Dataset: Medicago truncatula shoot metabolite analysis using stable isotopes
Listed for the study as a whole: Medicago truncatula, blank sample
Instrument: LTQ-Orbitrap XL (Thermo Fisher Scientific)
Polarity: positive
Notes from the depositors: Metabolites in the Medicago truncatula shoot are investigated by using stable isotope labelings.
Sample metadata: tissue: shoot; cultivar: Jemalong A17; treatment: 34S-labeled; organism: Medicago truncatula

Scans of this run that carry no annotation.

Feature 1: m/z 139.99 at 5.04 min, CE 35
(95.01 7)
(95.99 14)
(96.93 13)
(97.91 100)
(98.90 74)
(117.90 9)
(118.69 14)
(119.72 10)
(120.95 17)
(122.03 14)
(123.04 12)
(125.91 7)
(126.97 9)
(129.73 8)

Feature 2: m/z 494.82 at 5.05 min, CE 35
(309.32 8)
(325.76 7)
(337.49 5)
(404.72 5)
(448.07 10)
(448.90 21)
(453.75 100)
(458.29 9)
(471.26 28)
(472.25 5)
(473.50 4)
(476.34 10)
(477.20 14)
(478.90 6)

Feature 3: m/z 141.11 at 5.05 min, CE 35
(70.01 4)
(95.01 10)
(96.96 26)
(97.96 30)
(98.94 25)
(99.90 9)
(100.96 5)
(112.22 4)
(113.11 20)
(120.25 10)
(123.02 100)
(124.03 20)
(125.89 9)
(129.24 10)

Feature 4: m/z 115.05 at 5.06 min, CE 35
(69.94 8)
(71.89 6)
(72.92 22)
(87.05 18)
(97.09 8)
(97.97 100)

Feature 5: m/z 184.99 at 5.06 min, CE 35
(121.13 10)
(122.96 11)
(127.08 8)
(139.08 24)
(140.97 65)
(143.16 16)
(143.93 100)
(149.15 9)
(156.12 10)
(157.11 27)
(161.85 11)
(167.06 98)
(168.11 31)
(176.18 6)

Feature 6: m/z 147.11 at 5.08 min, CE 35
(83.98 2)
(130.00 100)

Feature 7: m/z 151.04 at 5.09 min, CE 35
(109.90 100)
(122.96 2)
(127.91 9)
(133.13 4)

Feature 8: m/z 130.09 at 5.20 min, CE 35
(83.96 100)

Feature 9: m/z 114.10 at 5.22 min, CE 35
(59.94 13)
(71.92 100)
(97.04 28)

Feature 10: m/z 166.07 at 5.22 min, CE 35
(102.01 100)

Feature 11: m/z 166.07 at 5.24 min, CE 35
(101.98 100)

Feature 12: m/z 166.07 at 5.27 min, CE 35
(102.03 100)

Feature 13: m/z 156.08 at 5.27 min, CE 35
(95.04 3)
(110.00 100)

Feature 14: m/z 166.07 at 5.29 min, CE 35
(102.10 100)

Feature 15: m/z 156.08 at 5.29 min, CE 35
(95.03 3)
(110.00 100)

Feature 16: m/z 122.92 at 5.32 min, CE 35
(72.64 6)
(79.08 6)
(81.09 30)
(95.07 100)

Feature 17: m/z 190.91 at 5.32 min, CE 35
(122.83 100)

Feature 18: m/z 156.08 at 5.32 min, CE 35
(94.98 3)
(110.03 100)

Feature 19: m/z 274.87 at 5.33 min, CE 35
(122.86 34)
(190.94 100)
(206.87 59)

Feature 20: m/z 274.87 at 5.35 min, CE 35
(122.93 32)
(190.93 100)
(206.88 55)

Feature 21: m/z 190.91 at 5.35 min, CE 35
(122.94 100)

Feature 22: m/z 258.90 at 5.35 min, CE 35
(122.86 100)
(190.94 74)

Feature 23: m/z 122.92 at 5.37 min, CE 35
(56.97 100)
(81.06 27)
(81.71 76)
(94.89 76)
(105.14 34)
(114.03 64)

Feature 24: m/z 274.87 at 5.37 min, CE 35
(122.88 37)
(190.96 100)
(206.87 57)

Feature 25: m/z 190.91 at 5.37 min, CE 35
(122.86 100)

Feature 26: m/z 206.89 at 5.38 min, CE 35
(122.88 100)

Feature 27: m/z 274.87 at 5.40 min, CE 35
(122.92 34)
(190.93 100)
(206.85 55)

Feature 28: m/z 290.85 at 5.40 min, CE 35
(122.99 3)
(206.87 100)

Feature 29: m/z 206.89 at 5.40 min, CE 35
(123.00 100)

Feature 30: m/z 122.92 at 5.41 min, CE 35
(76.23 100)
(80.97 47)
(82.15 63)

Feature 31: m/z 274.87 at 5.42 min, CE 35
(122.92 35)
(190.89 100)
(206.91 57)

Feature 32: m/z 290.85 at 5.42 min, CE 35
(122.88 3)
(206.86 100)

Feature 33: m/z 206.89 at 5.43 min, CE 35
(122.86 100)

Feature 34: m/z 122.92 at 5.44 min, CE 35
(56.95 65)
(81.93 41)
(102.49 89)
(106.09 100)
(123.19 65)

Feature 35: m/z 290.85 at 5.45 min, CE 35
(122.86 3)
(206.88 100)

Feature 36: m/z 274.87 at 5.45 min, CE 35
(122.96 35)
(190.90 100)
(206.90 61)

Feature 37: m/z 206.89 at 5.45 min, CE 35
(122.87 100)

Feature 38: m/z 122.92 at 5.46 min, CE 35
(95.09 100)
(99.43 17)
(105.13 59)
(106.00 15)
(107.70 48)
(123.07 65)

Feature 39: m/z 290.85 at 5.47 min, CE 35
(122.96 3)
(206.86 100)

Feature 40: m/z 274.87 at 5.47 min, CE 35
(122.86 37)
(190.90 100)
(206.90 58)

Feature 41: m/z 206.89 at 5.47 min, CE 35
(123.02 100)

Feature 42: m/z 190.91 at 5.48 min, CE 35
(122.88 100)

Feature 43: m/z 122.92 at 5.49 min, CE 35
(95.17 100)

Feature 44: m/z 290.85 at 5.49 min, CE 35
(122.97 3)
(206.88 100)

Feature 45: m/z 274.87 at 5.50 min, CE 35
(122.88 32)
(190.84 100)
(206.83 53)

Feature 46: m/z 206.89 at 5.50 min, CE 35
(122.83 100)

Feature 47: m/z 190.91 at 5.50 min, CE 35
(122.84 100)

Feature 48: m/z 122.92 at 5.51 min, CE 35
(95.25 90)
(114.11 100)

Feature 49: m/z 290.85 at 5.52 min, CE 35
(122.89 4)
(206.88 100)

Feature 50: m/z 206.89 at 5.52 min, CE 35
(122.86 100)

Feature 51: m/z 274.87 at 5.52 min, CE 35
(122.92 35)
(190.93 100)
(206.93 58)

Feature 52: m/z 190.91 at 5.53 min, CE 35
(122.84 100)

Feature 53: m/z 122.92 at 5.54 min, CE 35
(71.98 55)
(80.99 8)
(94.93 12)
(101.88 43)
(114.42 100)
(122.87 14)

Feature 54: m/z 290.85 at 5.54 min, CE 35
(122.87 3)
(206.84 100)

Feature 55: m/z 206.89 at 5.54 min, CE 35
(122.86 100)

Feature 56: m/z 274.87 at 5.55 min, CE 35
(122.91 34)
(190.90 100)
(206.84 54)

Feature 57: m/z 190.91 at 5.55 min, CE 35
(122.85 100)

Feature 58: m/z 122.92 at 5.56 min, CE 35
(101.17 100)
(101.91 71)

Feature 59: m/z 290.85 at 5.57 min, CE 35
(122.92 3)
(206.86 100)

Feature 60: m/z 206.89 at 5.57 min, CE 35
(122.96 100)

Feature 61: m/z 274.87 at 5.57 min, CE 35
(122.90 33)
(190.83 100)
(206.89 58)

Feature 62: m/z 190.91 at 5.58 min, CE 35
(122.88 100)

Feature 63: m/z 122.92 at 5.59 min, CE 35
(93.10 85)
(105.03 66)
(114.30 100)

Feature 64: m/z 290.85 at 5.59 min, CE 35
(122.89 3)
(206.86 100)

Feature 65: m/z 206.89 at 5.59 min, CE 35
(122.85 100)

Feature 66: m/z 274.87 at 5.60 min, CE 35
(122.87 32)
(190.86 100)
(206.87 55)

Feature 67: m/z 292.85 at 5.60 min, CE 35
(122.89 3)
(124.93 2)
(206.90 34)
(208.90 100)

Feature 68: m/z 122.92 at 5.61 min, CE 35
(78.08 75)
(80.94 24)
(85.04 14)
(92.11 49)
(94.11 71)
(95.08 17)
(104.09 39)
(114.12 100)
(122.86 100)

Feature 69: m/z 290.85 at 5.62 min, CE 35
(122.91 3)
(206.87 100)

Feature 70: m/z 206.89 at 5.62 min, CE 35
(122.98 100)

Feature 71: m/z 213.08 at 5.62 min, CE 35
(195.17 19)
(196.09 100)

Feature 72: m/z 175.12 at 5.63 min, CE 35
(59.93 50)
(70.01 10)
(112.04 6)
(114.08 5)
(115.99 59)
(117.06 3)
(130.04 38)
(131.10 3)
(140.03 2)
(157.14 63)
(158.09 100)
(159.15 6)

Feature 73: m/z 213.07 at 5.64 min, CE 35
(195.13 18)
(196.10 100)

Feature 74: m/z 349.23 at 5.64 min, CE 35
(175.14 100)
(213.12 5)
(251.18 4)

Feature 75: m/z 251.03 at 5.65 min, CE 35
(118.94 26)
(191.06 100)
(209.03 66)
(233.01 5)
(234.15 9)

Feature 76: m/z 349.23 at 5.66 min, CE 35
(175.18 100)
(213.12 7)
(251.08 5)

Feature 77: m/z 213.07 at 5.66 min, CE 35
(195.29 26)
(196.08 100)

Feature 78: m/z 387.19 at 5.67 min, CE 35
(196.19 6)
(213.07 100)
(251.15 2)
(369.10 2)

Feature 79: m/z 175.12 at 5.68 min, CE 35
(60.01 48)
(70.03 13)
(72.10 2)
(112.04 8)
(114.05 4)
(115.05 3)
(116.06 58)
(117.03 4)
(130.08 41)
(131.04 2)
(140.08 3)
(157.15 69)
(158.11 100)
(159.15 7)

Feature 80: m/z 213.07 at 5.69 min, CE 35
(195.26 23)
(196.08 100)

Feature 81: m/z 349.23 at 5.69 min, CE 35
(175.17 100)
(213.10 13)
(251.12 10)

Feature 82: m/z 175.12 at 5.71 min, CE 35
(60.03 49)
(70.02 9)
(112.10 7)
(114.06 3)
(115.33 5)
(115.99 54)
(117.10 3)
(130.10 35)
(131.16 2)
(140.12 4)
(157.08 62)
(158.08 100)
(159.16 8)

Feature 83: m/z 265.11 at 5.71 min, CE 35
(133.19 100)

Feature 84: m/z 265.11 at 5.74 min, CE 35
(133.02 100)

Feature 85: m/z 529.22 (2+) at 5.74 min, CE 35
(265.11 4)
(315.03 25)
(320.38 18)
(397.17 100)
(430.37 24)
(431.05 63)
(493.09 21)

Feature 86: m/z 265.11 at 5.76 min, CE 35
(133.14 100)

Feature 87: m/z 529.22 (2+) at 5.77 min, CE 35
(419.00 66)
(430.64 18)
(431.24 74)
(486.23 100)

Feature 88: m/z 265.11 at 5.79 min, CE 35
(122.05 8)
(133.00 100)
(144.00 4)

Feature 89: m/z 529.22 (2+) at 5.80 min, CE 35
(211.12 18)
(256.36 23)
(306.33 7)
(397.43 41)
(408.20 21)
(431.09 100)
(511.25 40)

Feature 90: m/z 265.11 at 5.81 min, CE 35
(122.09 49)
(133.03 100)
(144.00 24)

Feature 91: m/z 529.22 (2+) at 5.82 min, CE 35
(277.32 45)
(343.28 94)
(431.05 100)
(513.02 20)
(1036.73 82)
